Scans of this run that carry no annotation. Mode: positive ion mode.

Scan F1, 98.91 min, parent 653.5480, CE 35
strong (>30%): 634.8668 635.5825
medium (5-30%): 265.2800 322.3695 371.2265 383.2954 385.2729 387.1966 389.3989 401.3717 403.3515 419.0616 443.4688 553.3889 595.6393 599.8100 607.5498 636.6152

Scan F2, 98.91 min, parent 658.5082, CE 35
strong (>30%): 627.5640 639.5211 640.6929 641.4955
medium (5-30%): 221.1235 300.8890 353.2933 377.1222 418.9956 459.3640 509.2722 522.9642 599.9949 601.4423 611.7372 612.7108 617.1579 626.9532

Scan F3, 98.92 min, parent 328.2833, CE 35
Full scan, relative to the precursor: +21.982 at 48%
strong (>30%): 282.2593 309.3619 310.2908
medium (5-30%): 117.9881 249.1581 250.1342 299.2593
weak (<5%): 95.0034 116.9700 131.0249 145.1783 155.0907 213.1616 214.1947 227.1791 291.3168 292.2803 300.3125

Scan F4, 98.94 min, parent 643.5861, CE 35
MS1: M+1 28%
strong (>30%): 282.2940 455.4442 484.5580 583.4431 596.8606 624.6859 625.6014
medium (5-30%): 283.3420 409.9471 454.7512 491.5484 502.3799 555.4031 575.3210 597.6448 607.4924 613.6468 626.3208

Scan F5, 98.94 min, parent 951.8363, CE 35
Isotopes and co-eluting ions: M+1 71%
strong (>30%): 935.7837 936.9352
medium (5-30%): 431.1747 697.6025 698.7156 701.4789
weak (<5%): 432.2297 433.3753 653.5705 682.8920 906.3375

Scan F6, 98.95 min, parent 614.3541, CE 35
strong (>30%): 595.6559 596.7830 597.3893
medium (5-30%): 221.0574 230.9978 265.1440 283.2447 301.2258 415.3468 495.4649 509.4025 551.4501 553.4141 567.5767 568.5468 583.5375 594.8419
weak (<5%): 427.0067

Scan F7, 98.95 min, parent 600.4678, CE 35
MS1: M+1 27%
strong (>30%): 583.3112
medium (5-30%): 301.0573 415.3080 581.5361
weak (<5%): 256.8379 308.9509 539.5263 550.9042 553.9301 565.3113

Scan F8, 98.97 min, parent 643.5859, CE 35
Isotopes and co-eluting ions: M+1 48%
strong (>30%): 391.2336 455.8493 596.6885 597.4866 607.6080 624.6918 625.4703
medium (5-30%): 282.2076 330.9656 367.3187 454.9788 469.3856 482.5610 579.6447 582.1834 585.3352 598.5199 626.5954

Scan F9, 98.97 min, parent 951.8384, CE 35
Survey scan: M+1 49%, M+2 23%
strong (>30%): 697.5605 935.8337 936.8427
medium (5-30%): 431.2725 449.0170 683.4329 698.6718 701.4384
weak (<5%): 432.3039 433.2413 447.3389 653.7456 669.9738 702.6691 910.5805 933.4789

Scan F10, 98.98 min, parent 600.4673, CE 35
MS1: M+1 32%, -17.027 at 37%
strong (>30%): 583.3252
medium (5-30%): 301.0482 415.2352 581.7368 582.7189
weak (<5%): 256.9740 265.1165 345.0469 495.5552 539.3381 554.2202

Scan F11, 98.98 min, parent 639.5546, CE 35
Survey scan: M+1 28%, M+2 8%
strong (>30%): 282.2700 390.2945 406.8904 594.6902 595.6185 622.6345 623.4164
medium (5-30%): 247.2914 265.2448 283.3517 370.3895 371.3624 372.3328 389.2661 391.3526 407.8735 409.1099 612.6590

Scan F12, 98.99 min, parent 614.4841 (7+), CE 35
strong (>30%): 597.4195
medium (5-30%): 221.1756 309.0243 415.1334 567.6669 582.7545 583.5754 595.7017 596.6502
weak (<5%): 301.1066 346.6576 397.3027 415.7452 509.4597 553.3736 568.6448 578.4742 579.5043

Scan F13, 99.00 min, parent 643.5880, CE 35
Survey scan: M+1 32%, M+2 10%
strong (>30%): 485.1667 596.7598 624.7616 625.7233
medium (5-30%): 297.2335 309.0864 311.3179 331.3588 391.6813 409.8553 454.9621 455.8937 496.8269 509.4349 593.4254 597.7226 605.4150 626.6471

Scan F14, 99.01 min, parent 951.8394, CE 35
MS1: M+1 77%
strong (>30%): 935.8155 936.9847
medium (5-30%): 431.1898 682.9562 683.5864 697.5500 698.5234 701.4442 935.0266
weak (<5%): 432.8013 434.1603 447.0992 448.7245 451.1984 653.8736 831.4243 906.6967 934.1116

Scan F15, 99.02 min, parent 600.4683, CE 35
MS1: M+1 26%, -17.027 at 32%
strong (>30%): 583.4451
medium (5-30%): 301.1251 415.2757 582.7859
weak (<5%): 257.0899 265.0555 495.1074 539.4432 554.0284 565.2116 581.5054

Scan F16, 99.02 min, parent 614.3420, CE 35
strong (>30%): 415.3414 595.6068 596.5984 597.4789
medium (5-30%): 232.9801 282.3290 301.0569 315.1143 327.1300 371.2546 509.4129 553.5143 556.6219 567.6684 568.5148 577.3182 582.9206 583.5260

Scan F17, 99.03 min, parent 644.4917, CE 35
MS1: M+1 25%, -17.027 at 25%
strong (>30%): 626.7531 627.4582
medium (5-30%): 300.9704 309.1499 459.3044 523.1795 625.3607
weak (<5%): 221.1088 257.1682 265.2623 353.1458 419.2233 471.4033 483.6895 597.7589 602.6016 609.0817

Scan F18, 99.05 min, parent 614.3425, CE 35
strong (>30%): 583.4048 595.7069 597.3395
medium (5-30%): 221.0990 256.9872 265.2343 309.2378 371.2476 415.2443 439.4513 539.4453 567.7131 568.6403 572.4022 579.1384 596.4238
weak (<5%): 407.2410 577.8205

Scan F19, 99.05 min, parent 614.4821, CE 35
strong (>30%): 583.2556 596.5155 597.4517
medium (5-30%): 176.8650 221.1327 256.8423 309.2558 415.2823 509.2781 533.4372 567.6498 568.6791 595.5242
weak (<5%): 282.2611 315.2474 397.4070 451.3790 539.4114

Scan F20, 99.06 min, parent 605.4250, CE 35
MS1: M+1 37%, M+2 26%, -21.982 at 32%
strong (>30%): 561.5992 586.6824 587.5310
medium (5-30%): 301.0582 437.2549 454.1156 473.6562 516.6108 517.5419 531.2117 545.4189 547.1134 549.5207 559.0118 563.8400 568.5864 569.4867 588.3664

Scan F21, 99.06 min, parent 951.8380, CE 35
strong (>30%): 698.7184 936.3323 936.9622 937.7647
medium (5-30%): 431.4721 432.1038 433.5255 653.6074 683.8327 697.6724 699.7128 702.0350 935.0173 938.4153
weak (<5%): 654.8702 682.3136 702.9466 933.9768

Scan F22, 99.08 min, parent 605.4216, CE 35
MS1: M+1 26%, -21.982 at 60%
strong (>30%): 586.3931 587.4593
medium (5-30%): 207.2279 243.1250 323.1099 377.4539 414.7779 437.4154 471.5001 476.1104 517.2566 531.4403 545.5376 547.4294 559.5049 561.3480 569.2326 588.4695

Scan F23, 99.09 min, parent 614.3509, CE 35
strong (>30%): 583.2789 596.6843 597.4163
medium (5-30%): 221.1182 327.1691 415.2239 441.2192 509.5944 553.3524 567.6917 577.8271 578.7275 595.4849
weak (<5%): 323.3238 375.2090 465.4355 554.6447 585.7744

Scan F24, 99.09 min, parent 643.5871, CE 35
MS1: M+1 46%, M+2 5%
strong (>30%): 627.3144
medium (5-30%): 257.0349 459.1631 523.2335 583.4800 625.5740 626.5240
weak (<5%): 221.1860 282.0720 301.0433 309.0127 398.4198 539.3352 573.1470 591.4522 595.4269 597.7283 599.3459

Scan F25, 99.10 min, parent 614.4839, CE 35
strong (>30%): 583.3952 597.2676
medium (5-30%): 265.1897 415.2593 441.4236 539.2963 553.4213 554.6398 567.5803 595.6483 596.4826
weak (<5%): 221.1359 271.1588 301.1939 349.2290 509.7114 568.7468 578.5479

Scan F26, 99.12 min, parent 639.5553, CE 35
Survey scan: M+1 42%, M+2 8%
strong (>30%): 389.3440 390.3917 406.8250 594.7159 621.5136 622.5683
medium (5-30%): 204.9883 219.0499 369.4175 370.2800 371.2822 372.4076 387.2392 388.7156 407.8900 430.0005 611.5640 612.5845

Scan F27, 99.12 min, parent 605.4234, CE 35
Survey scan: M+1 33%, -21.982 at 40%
strong (>30%): 586.5558 587.4636
medium (5-30%): 349.3271 429.4443 437.3419 474.9059 499.3762 505.5981 515.4952 519.2846 543.5756 545.6284 551.2947 559.4915 561.3824 569.4747 573.4490 588.4654

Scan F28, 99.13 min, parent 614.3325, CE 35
strong (>30%): 415.2721 583.3711 595.5157 596.7637 597.4526
medium (5-30%): 177.0805 221.1794 227.2060 265.1119 309.1358 315.0953 327.1229 406.9265 550.3106 553.3408 567.6461 572.6031 582.1944

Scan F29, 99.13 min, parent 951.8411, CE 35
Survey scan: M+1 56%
strong (>30%): 936.8669
medium (5-30%): 653.4968 697.6699 698.8070 699.7134 702.5444 935.7605 937.9394
weak (<5%): 432.2698 448.1964 449.3384 629.8090 654.2600 679.6620 725.6785 818.8929 918.7820 934.5949

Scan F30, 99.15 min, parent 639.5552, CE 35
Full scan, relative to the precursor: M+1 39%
strong (>30%): 282.2972 389.2549 406.9155 594.7678 621.6018 622.6188
medium (5-30%): 219.0568 369.2293 370.3561 371.3271 387.1669 388.3427 390.3900 406.2784 407.9603 594.0217 611.6404 612.5851

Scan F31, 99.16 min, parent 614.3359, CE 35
strong (>30%): 415.2543 583.3066 597.3552
medium (5-30%): 221.0975 288.3058 300.9185 371.3684 539.1241 553.3864 567.5435 578.2834 595.6273 596.3834
weak (<5%): 230.9225 329.1390 565.2734 569.5065 581.6757

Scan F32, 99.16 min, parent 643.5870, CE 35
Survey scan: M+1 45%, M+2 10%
strong (>30%): 626.7512 627.4471
medium (5-30%): 223.0095 363.3078 389.3276 415.3438 419.1865 459.2507 521.4155 523.2934 598.0801 609.3501 625.6047
weak (<5%): 377.6685 411.3645 573.7855 582.5019 603.0285

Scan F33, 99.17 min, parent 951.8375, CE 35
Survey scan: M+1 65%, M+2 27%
strong (>30%): 936.8135 937.9058
medium (5-30%): 431.3647 432.3082 653.7946 697.6909 698.6924 699.7084 702.5656 907.1138 936.1260
weak (<5%): 450.1414 623.3071 653.1242 654.7830 683.6998 684.3195 935.3518

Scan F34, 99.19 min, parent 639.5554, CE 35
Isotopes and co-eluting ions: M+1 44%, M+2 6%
strong (>30%): 282.3513 389.2141 406.8950 594.6977 621.5291 622.5451
medium (5-30%): 265.2881 369.3204 371.4016 387.1815 390.3244 405.9032 408.0108 611.5546 612.6420
weak (<5%): 205.0472 579.5347 623.4470

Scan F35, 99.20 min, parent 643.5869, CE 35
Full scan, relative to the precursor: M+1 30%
strong (>30%): 626.7542 627.4142
medium (5-30%): 459.2613 523.1865 573.3027 583.1870 585.5161 598.0233 607.9099 609.6185 625.8024
weak (<5%): 299.0825 301.3057 336.6680 445.2278 556.6725 584.5597 608.7064

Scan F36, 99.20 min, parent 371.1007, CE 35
strong (>30%): 355.0727
medium (5-30%): 352.3009 353.3141

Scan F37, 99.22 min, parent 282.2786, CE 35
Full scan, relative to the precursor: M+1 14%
strong (>30%): 247.2119 265.2240
medium (5-30%): 135.0335 149.0256 151.1057 163.1541 177.1971 184.1732 191.2053 198.1793 266.0405
weak (<5%): 95.0478 96.9873 109.0508 110.9430 212.1736 226.1445 267.0518

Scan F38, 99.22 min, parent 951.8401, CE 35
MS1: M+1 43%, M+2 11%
strong (>30%): 697.6313 935.3604 935.9669
medium (5-30%): 431.1462 433.1151 683.4330 696.7789 701.4924 894.5045 933.2981
weak (<5%): 447.3150 531.1557 655.4888 682.7266 723.4875 779.5833 804.7105 863.5022

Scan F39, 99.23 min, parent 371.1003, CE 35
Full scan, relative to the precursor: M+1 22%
strong (>30%): 355.0817
medium (5-30%): 352.2959 353.2924

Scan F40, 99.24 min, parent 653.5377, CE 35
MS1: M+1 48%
strong (>30%): 635.6071
medium (5-30%): 265.3090 323.2421 383.3943 389.2764 401.1430 443.4269 599.5333 617.0167 617.9430 634.8671
weak (<5%): 351.0601 355.3112 371.0953 398.4001 453.3478 593.3193 596.5046

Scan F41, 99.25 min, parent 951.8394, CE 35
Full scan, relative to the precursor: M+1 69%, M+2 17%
strong (>30%): 935.9560
medium (5-30%): 431.1273 697.5895 701.5109 933.8738 934.9419
weak (<5%): 433.1562 449.2222 683.5668 723.5380 847.9566 933.0271

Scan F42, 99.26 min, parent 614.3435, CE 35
strong (>30%): 583.5052 596.4943 597.4547
medium (5-30%): 265.1536 282.1275 415.2523 510.5923 551.5034 553.5555 564.6764 567.5611 568.6063 577.2037 595.4720
weak (<5%): 300.9640 315.1002 351.2231 509.2856

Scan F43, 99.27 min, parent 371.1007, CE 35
strong (>30%): 355.1018
medium (5-30%): 352.3181 353.3460

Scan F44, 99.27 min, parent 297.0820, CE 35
strong (>30%): 281.1337
medium (5-30%): 278.2343 279.1977
weak (<5%): 239.2166

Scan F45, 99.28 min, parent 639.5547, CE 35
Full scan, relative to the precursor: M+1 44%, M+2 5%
strong (>30%): 389.2485 407.0420 621.5703
medium (5-30%): 369.3331 371.4284 387.2813 406.4111 429.6962 611.7595 620.5187
weak (<5%): 311.3250 341.2952 345.1227 370.7554 373.2668 391.1823 451.4409 611.1448

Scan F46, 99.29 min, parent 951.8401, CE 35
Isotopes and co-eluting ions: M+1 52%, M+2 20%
strong (>30%): 935.8979
medium (5-30%): 431.2014 697.6104 701.5753 933.6123 934.7652
weak (<5%): 447.0963 449.0256 683.4279 723.1715 723.9445 892.0715 909.2007 913.9955 932.7827

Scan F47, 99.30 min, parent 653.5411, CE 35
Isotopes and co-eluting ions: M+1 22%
strong (>30%): 635.5754
medium (5-30%): 323.2798 383.3589 389.4352 401.2637 403.3705 406.8828 443.3929 599.5704 607.2763 617.7572 634.7296 636.6857
weak (<5%): 338.1437 409.1910 425.3970 579.1213 593.5092

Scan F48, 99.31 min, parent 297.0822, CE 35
strong (>30%): 281.0633
medium (5-30%): 278.2025 279.2396
weak (<5%): 197.0515 209.2047 239.2082 251.2464 261.2659 269.1880

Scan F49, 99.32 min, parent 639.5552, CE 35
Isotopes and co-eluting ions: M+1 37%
strong (>30%): 389.3482 406.8439 620.9184 621.7469
medium (5-30%): 283.3162 369.3154 371.2608 387.2642 611.6251
weak (<5%): 204.9166 219.1783 311.2284 327.1651 373.2769 390.8589 593.1700 594.7447 603.5685

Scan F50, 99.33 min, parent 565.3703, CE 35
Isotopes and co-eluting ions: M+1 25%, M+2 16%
strong (>30%): 253.0988 281.3473 309.3520 547.5461
medium (5-30%): 237.0805 254.0330 282.3213 295.0764 327.0598 393.3278 505.2374 507.5254 519.5827 529.3749 546.4664 548.6420
weak (<5%): 239.2311 298.3584

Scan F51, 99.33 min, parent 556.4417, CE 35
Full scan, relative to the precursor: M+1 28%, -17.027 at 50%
strong (>30%): 539.4754
medium (5-30%): 371.3553 538.6995
weak (<5%): 176.8917 220.9998 257.1199 265.1222 301.1633 309.1575 507.4157 509.6757 520.6902 524.2639 537.4652

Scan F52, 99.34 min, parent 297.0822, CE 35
strong (>30%): 281.0916
medium (5-30%): 278.2843 279.2374
weak (<5%): 197.0675 209.1208 237.0879 238.2690 239.2203 251.2151 255.1582 261.2515

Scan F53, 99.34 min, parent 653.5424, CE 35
strong (>30%): 634.8926 635.6058
medium (5-30%): 265.2866 323.3260 341.3093 373.4103 383.3954 389.0529 401.4026 443.3712 599.6380 617.3030
weak (<5%): 299.3289 367.1520 371.0594 403.0587 593.5266 608.3983

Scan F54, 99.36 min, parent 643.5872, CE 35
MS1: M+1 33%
strong (>30%): 282.2545 596.7226 597.4851 624.4511 625.5865 626.5966
medium (5-30%): 284.3379 287.1529 341.1906 342.1491 372.8824 374.4292 455.0228 537.3582 583.6540 594.5355 614.4685 615.7068

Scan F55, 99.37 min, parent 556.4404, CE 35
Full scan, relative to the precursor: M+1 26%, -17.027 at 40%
strong (>30%): 539.2220
medium (5-30%): 371.2793
weak (<5%): 257.0411 265.0967 301.0479 509.8194 510.5969 520.6392 521.4138

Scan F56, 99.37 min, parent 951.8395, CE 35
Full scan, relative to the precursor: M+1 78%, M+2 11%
strong (>30%): 935.8215 937.0082
medium (5-30%): 430.9958 433.2413 447.1528 449.1650 697.6130 698.6818 701.6076 934.2180
weak (<5%): 432.0104 653.7336 682.9380 683.7084 700.9612 702.5552 723.6512 916.7463

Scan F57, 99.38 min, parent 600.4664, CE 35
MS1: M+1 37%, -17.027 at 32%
strong (>30%): 582.7643 583.4213
medium (5-30%): 301.1407 415.3060 581.6179
weak (<5%): 177.0129 221.0675 257.1630 265.1812 309.1741 344.6733 479.2758 495.2720 537.2719 539.3399 540.6320 551.4545 554.3145

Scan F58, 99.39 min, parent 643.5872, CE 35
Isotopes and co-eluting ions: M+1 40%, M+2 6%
strong (>30%): 596.8651 624.6154 625.3985
medium (5-30%): 274.8447 312.1883 371.1987 372.2970 373.4326 389.2449 390.2134 392.3663 397.3315 407.8987 581.6919 585.6207 597.6859 607.6536 626.1267

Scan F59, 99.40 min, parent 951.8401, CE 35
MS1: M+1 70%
strong (>30%): 935.7610 936.9654
medium (5-30%): 431.2505 653.6861 697.6381 698.6561 701.5307
weak (<5%): 432.4457 683.3344 702.5479 724.7363 906.8102 933.7200

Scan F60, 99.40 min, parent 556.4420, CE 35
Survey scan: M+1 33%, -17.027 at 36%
strong (>30%): 539.2561
medium (5-30%): 371.1738
weak (<5%): 256.9809 451.2799

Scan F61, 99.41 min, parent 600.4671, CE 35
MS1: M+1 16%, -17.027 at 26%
strong (>30%): 582.8068 583.4362
medium (5-30%): 301.0097 309.1186 415.2320 581.4809
weak (<5%): 221.0578 257.1372 353.2010 477.1418 479.1984 512.2632 519.4046 539.2390 543.5409 554.0535 564.6740 572.2919

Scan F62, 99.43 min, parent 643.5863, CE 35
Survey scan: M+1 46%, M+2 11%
strong (>30%): 282.2285 596.6529 597.5901 624.8434 625.5837
medium (5-30%): 197.0784 283.3171 391.2448 469.4793 471.9622 525.3527 580.3970 585.9778 587.5566 594.5225 598.5992 608.0623 626.4420

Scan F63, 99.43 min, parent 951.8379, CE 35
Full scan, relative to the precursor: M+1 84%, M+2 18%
strong (>30%): 697.5463 935.8315 936.9942
medium (5-30%): 431.1606 683.3229 698.7294 701.6299 906.6131 933.6145 934.9139
weak (<5%): 433.2507 449.3904 653.6835 831.6041 866.8560

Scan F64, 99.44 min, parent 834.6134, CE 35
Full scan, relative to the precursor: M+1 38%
strong (>30%): 635.3120
medium (5-30%): 309.1274 772.9438 815.8845 816.6525 817.4647
weak (<5%): 352.9134 464.5679 503.4984 547.3842 550.7562 591.3544 615.7771 628.3655 659.8320 677.6313 703.3098 704.6415

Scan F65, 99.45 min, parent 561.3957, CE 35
strong (>30%): 393.4426 542.4934 543.5215
medium (5-30%): 413.2554 415.3076 483.2677 487.4935 489.1612 499.5346 503.5605 507.2276 511.3340 515.5705 516.3298 517.6027 518.6082 525.0749 544.5637

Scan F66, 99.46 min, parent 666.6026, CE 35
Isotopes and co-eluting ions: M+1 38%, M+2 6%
strong (>30%): 337.1744 649.6199
medium (5-30%): 261.0509 311.2786 389.1679 407.0110 415.4235 417.5029 457.4797 521.6074 549.5722 621.8804 623.3499 624.5829 631.7347 647.8016 648.7596 650.8090

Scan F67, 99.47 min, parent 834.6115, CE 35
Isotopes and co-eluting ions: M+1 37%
strong (>30%): 635.3050
medium (5-30%): 441.2479 591.1962 816.0775 816.9506 817.7294
weak (<5%): 265.1010 353.2318 379.3196 397.0888 529.4656 547.2831 577.9483 707.1537 788.5749 797.7410 799.1674 803.4488

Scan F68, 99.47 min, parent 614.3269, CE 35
strong (>30%): 595.6848 597.3509
medium (5-30%): 265.0613 271.0154 279.2297 301.1127 315.1891 407.3124 415.2919 509.0762 553.2942 555.6019 565.0685 567.9771 578.4037 581.8766 583.4262 596.5564

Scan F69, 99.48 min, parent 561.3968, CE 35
strong (>30%): 542.7758 543.5750
medium (5-30%): 174.8907 317.0726 363.2408 371.0943 379.4532 405.4009 473.6513 500.9985 501.9142 503.0967 508.3467 515.4540 517.5414 519.6249 525.4199 533.3517

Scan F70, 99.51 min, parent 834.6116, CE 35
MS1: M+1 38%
strong (>30%): 635.3848
medium (5-30%): 352.7903 591.4540 634.7617 743.8569 815.8121 816.4454 817.0643 817.7639
weak (<5%): 265.1473 309.0494 441.4896 459.5183 529.3010 547.3930 551.3281 604.0447 760.9506

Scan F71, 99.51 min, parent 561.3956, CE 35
strong (>30%): 517.5377 542.6140 543.4841
medium (5-30%): 335.3239 343.3065 348.9660 393.4200 412.3586 459.4374 485.5046 487.4582 501.3632 503.6649 515.6736 519.6152 525.6916 533.5834 537.7940

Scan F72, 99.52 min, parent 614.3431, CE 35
strong (>30%): 595.6863 596.6501 597.3804
medium (5-30%): 221.1701 307.1396 325.3256 330.9415 381.9944 415.3837 509.5179 513.5893 525.4359 548.8794 567.4997 568.8190 577.6489 583.4265
weak (<5%): 555.0731

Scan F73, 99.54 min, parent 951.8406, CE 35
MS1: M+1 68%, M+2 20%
strong (>30%): 936.9324 938.0569
medium (5-30%): 431.1743 653.5989 684.3202 697.8054 698.6871 699.6821 701.5446 702.5352 906.9660 934.4909 935.4775 936.3176
weak (<5%): 282.2825 447.3683 703.4854 907.9125

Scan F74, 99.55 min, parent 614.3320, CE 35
strong (>30%): 567.8233 595.5420 596.5648 597.4172
medium (5-30%): 221.0870 283.2296 309.3544 375.3785 412.1022 415.2703 509.3640 553.0472 561.1889 568.7031 570.3638 578.6188 583.4125 590.6976

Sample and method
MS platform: LTQ-FT (Thermo Fisher Scientific)
This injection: blank or medium control
Dataset: LC-MS analysis of parsley
Accession: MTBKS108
